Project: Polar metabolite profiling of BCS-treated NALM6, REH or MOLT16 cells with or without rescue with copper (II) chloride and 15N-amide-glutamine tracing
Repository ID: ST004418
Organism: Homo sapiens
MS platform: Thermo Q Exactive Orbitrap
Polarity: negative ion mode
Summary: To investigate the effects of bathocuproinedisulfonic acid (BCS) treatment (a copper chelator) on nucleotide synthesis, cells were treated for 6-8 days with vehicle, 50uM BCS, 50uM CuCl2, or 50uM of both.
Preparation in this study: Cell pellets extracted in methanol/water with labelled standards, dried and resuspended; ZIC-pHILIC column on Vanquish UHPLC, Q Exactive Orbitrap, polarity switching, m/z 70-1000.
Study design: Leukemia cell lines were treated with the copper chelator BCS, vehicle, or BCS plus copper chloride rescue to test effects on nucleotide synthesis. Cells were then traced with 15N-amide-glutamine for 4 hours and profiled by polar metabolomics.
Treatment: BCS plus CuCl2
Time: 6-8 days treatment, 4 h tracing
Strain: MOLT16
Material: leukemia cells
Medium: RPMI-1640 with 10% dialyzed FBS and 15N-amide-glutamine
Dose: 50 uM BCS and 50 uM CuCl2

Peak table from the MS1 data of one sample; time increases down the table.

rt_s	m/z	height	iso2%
344	413.085	2.2e6	-
344	307.126	1.8e6	-
344	227.011	1.4e6	-
344	428.934	1.1e6	-
346	175.487	1.8e6	-
346	246.986	1.7e6	-
346	200.985	1.6e6	-
346	78.906	1.5e6	-
346	258.028	1.2e6	-
346	396.181	1.1e6	-
346	76.748	8.9e5	-
347	382.966	1.2e6	-
347	263.972	9.5e5	-
348	307.131	1.1e6	-
348	396.175	9.3e5	-
350	108.005	1.4e6	-
350	395.941	1.4e6	-
350	394.916	1.2e6	-
350	395.759	8.3e5	-
350	283.264	7.5e5	-
351	395.946	6.9e5	-
351	274.001	1.7e6	-
353	247.978	8.6e5	-
353	259.097	7.0e5	-
353	270.043	6.1e5	-
353	261.990	5.9e5	-
353	378.970	4.9e5	-
354	263.972	8.1e5	-
354	123.017	1.8e6	-
354	183.989	1.1e6	-
356	188.985	1.5e6	-
356	379.979	1.5e6	-
356	182.996	1.3e6	-
356	167.989	1.1e6	-
356	255.234	9.9e5	-
356	153.948	7.6e5	-
356	122.026	7.4e5	-
356	246.006	7.0e5	-
356	259.966	6.5e5	-
356	396.174	5.9e5	-
357	492.933	1.6e6	-
357	307.004	1.5e6	-
357	184.024	1.4e6	-
357	258.008	1.2e6	-
357	200.014	1.1e6	-
357	336.020	7.1e5	-
357	258.875	6.0e5	-
357	350.987	5.5e5	-
358	262.978	7.9e5	-
358	307.126	7.3e5	-
359	137.106	2.2e6	-
359	80.965	1.9e6	-
359	94.996	1.6e6	-
359	427.941	1.2e6	-
359	257.952	7.8e5	-
359	139.007	6.8e5	-
359	176.019	6.2e5	-
360	165.998	1.0e6	-
360	128.037	8.2e5	-
360	230.996	7.2e5	-
360	138.944	6.9e5	-
360	270.043	5.7e5	-
360	233.987	5.3e5	-
361	306.843	6.9e5	-
361	261.975	1.0e6	-
361	228.008	6.0e5	-
361	292.966	5.6e5	-
363	336.020	1.0e6	-
363	247.978	5.4e5	-
363	595.983	5.0e5	-
364	593.982	6.2e5	-
364	307.130	6.1e5	-
364	230.010	5.6e5	-
364	257.956	1.3e6	-
364	139.031	6.4e5	-
364	198.987	6.1e5	-
364	259.999	4.9e5	-
364	283.264	4.4e5	-
366	395.054	4.5e5	-
366	261.223	2.8e5	-
366	106.997	1.4e6	-
366	214.996	1.1e6	-
366	350.987	5.2e5	-
366	243.991	3.5e5	-
367	183.001	2.0e6	-
367	258.008	1.2e6	-
367	259.964	5.7e5	-
367	207.983	4.7e5	-
367	293.176	3.6e5	-
369	126.988	7.3e5	-
369	337.014	4.1e5	-
369	260.095	3.7e5	-
369	259.966	3.5e5	-
370	229.999	2.9e5	-
370	258.087	7.9e5	-
370	353.975	6.9e5	-
370	262.983	6.3e5	-
370	270.043	5.7e5	-
370	396.935	4.5e5	-
370	156.002	4.3e5	-
